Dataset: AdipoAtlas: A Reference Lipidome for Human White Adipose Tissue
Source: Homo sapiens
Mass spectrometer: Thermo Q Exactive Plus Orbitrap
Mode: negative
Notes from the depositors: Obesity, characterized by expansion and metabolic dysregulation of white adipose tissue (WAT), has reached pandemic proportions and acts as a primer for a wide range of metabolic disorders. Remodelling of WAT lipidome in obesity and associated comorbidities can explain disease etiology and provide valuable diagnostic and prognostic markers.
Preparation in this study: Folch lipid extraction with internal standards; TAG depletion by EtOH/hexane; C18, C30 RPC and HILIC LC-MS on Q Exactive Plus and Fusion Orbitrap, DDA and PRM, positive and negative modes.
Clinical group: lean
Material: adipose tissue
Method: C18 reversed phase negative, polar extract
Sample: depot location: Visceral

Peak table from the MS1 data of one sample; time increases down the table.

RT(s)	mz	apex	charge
61	226.995	2.9e5	-
61	212.963	1.6e5	-
61	203.019	1.6e5	-
61	157.872	1.4e5	-
61	292.987	1.4e5	-
61	360.974	1.2e5	-
61	224.999	1.1e5	-
61	119.035	1.1e5	-
61	146.983	1.0e5	-
61	214.960	9.8e4	-
61	157.050	9.7e4	-
61	1064.809	8.7e4	-
61	195.066	7.3e4	-
61	309.057	6.7e4	-
61	346.196	6.5e4	-
61	923.820	5.7e4	1
61	884.812	5.6e4	-
61	276.956	5.5e4	-
61	1059.793	5.3e4	-
61	822.838	4.9e4	-
61	227.054	4.8e4	-
61	295.126	4.6e4	-
61	324.937	4.2e4	-
62	241.069	2.1e5	-
62	171.027	1.2e5	-
62	855.833	9.5e4	-
62	753.852	9.3e4	-
62	127.040	9.1e4	-
62	278.954	4.0e4	-
62	224.763	3.9e4	-
62	172.900	3.6e5	-
62	114.990	3.4e5	-
62	215.054	9.8e4	-
62	996.822	9.7e4	-
62	138.913	7.9e4	-
62	690.880	5.2e4	-
62	988.791	3.5e4	-
62	164.947	3.5e4	-
63	156.963	7.1e5	-
63	860.847	2.4e5	-
